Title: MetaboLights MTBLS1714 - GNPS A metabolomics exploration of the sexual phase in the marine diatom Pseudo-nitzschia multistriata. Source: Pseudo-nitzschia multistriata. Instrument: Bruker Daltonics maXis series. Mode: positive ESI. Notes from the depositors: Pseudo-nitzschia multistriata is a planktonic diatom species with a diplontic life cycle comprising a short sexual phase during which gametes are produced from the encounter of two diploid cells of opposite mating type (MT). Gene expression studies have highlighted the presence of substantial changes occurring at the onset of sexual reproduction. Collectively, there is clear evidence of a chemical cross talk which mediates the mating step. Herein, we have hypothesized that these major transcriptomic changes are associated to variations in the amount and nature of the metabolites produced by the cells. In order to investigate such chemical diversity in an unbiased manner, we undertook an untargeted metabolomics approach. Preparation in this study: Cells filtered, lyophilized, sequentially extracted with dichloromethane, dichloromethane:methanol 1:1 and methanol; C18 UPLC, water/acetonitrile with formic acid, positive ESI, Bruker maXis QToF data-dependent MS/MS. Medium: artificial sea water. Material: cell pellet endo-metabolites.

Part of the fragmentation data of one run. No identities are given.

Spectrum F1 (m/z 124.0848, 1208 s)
[124.087: 100%, 122.097: 34%, 83.061: 5%]

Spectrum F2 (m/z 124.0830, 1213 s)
[124.087: 100%, 122.097: 37%, 83.060: 5%, 82.065: 4%, 79.054: 3%]

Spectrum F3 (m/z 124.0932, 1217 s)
[122.097: 100%, 107.073: 9%, 83.061: 15%]

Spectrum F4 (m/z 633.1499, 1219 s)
[633.149: 100%, 226.952: 47%, 158.964: 7%, 90.976: 13%]

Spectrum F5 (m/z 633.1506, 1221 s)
[633.150: 100%, 226.952: 39%, 158.964: 3%, 90.977: 10%]

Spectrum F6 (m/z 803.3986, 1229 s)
[803.397: 100%, 555.222: 4%, 184.073: 4%]

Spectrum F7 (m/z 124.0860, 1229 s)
[124.087: 100%, 122.097: 35%, 83.060: 9%]

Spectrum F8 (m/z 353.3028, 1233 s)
[353.303: 100%]

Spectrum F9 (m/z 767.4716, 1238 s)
[767.470: 100%, 489.247: 6%, 430.913: 4%, 362.928: 10%, 226.952: 22%, 90.976: 9%]

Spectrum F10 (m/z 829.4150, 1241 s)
[829.414: 100%, 226.951: 6%]

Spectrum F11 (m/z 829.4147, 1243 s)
[829.415: 100%, 226.952: 4%, 184.073: 4%]

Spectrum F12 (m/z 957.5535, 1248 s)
[957.554: 100%]

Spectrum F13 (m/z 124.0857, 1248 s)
[124.087: 100%, 122.096: 46%, 107.072: 3%, 83.060: 7%, 77.039: 3%]

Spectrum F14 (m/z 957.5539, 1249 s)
[957.555: 100%, 655.330: 2%, 101.023: 1%, 97.029: 2%, 73.028: 2%]

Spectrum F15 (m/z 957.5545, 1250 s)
[957.554: 100%, 705.343: 1%, 655.328: 2%, 97.028: 2%, 91.054: 1%, 85.028: 2%, 81.070: 1%, 73.028: 1%, 69.034: 1%]

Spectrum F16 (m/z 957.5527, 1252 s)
[957.553: 100%, 655.328: 2%, 405.136: 1%, 97.028: 2%, 91.055: 1%, 85.028: 2%]

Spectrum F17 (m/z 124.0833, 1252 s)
[124.087: 100%, 122.097: 37%, 106.065: 3%, 83.061: 5%, 82.065: 3%]

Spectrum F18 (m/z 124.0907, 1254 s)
[124.087: 100%, 122.097: 40%, 83.060: 6%, 77.039: 3%]

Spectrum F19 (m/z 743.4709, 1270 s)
[743.470: 100%, 495.294: 4%, 489.245: 3%, 265.963: 6%, 226.952: 5%, 195.003: 9%, 90.977: 4%]

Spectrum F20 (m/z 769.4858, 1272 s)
[769.487: 100%, 491.260: 6%, 430.915: 8%, 362.927: 13%, 294.940: 5%, 226.952: 44%, 158.964: 4%, 90.977: 15%]

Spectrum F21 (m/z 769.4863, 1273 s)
[769.487: 100%, 491.260: 6%, 430.916: 8%, 362.927: 20%, 294.940: 4%, 226.952: 43%, 158.964: 6%, 90.977: 17%]

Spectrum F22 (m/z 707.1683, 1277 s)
[707.168: 100%, 226.952: 5%]

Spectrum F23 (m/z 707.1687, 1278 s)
[707.168: 100%, 226.952: 3%]

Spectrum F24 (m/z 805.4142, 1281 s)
[805.414: 100%, 577.207: 4%, 555.219: 5%, 329.028: 5%, 226.952: 7%, 90.977: 4%]

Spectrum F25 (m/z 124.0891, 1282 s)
[124.087: 100%, 122.097: 36%, 107.073: 3%, 83.060: 5%, 82.065: 4%]

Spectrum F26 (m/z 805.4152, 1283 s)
[805.414: 100%, 577.206: 3%, 555.220: 3%, 329.028: 4%, 270.986: 3%, 226.952: 3%]

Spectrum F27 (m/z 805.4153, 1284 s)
[805.414: 100%, 577.207: 3%, 555.220: 3%, 329.028: 4%]

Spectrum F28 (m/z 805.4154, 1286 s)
[805.415: 100%, 577.205: 3%, 555.223: 3%, 329.029: 4%]

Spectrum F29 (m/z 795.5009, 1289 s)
[795.500: 100%]

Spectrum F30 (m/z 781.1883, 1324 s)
[781.189: 100%, 226.952: 3%]

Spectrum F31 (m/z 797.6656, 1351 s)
[797.663: 100%, 569.456: 5%, 543.440: 6%]

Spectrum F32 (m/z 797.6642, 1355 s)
[797.664: 100%, 543.438: 7%]

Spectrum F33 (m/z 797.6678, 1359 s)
[797.665: 100%, 543.439: 5%]

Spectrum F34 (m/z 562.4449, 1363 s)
[562.444: 100%, 320.220: 4%]

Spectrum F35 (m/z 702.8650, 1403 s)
[430.917: 5%, 362.927: 19%, 294.939: 9%, 227.955: 3%, 226.952: 100%, 158.965: 7%, 90.977: 26%]

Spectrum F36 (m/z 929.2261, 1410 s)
[929.226: 100%, 226.952: 5%]

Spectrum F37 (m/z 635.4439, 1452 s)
[635.443: 25%, 633.456: 7%, 580.385: 5%, 579.381: 9%, 430.284: 6%, 362.927: 9%, 294.939: 5%, 226.952: 100%, 158.964: 9%, 90.977: 27%]

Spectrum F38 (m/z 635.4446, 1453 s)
[635.444: 35%, 633.455: 4%, 605.398: 3%, 580.386: 7%, 579.381: 13%, 430.285: 11%, 362.927: 12%, 294.940: 7%, 227.955: 4%, 226.952: 100%, 158.964: 8%, 90.977: 26%]

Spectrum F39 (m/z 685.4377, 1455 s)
[685.436: 100%, 226.951: 3%]

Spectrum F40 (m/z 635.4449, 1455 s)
[635.444: 28%, 633.455: 6%, 580.386: 8%, 579.383: 13%, 430.286: 7%, 362.927: 10%, 294.940: 5%, 227.957: 4%, 226.952: 100%, 158.964: 10%, 90.977: 26%]
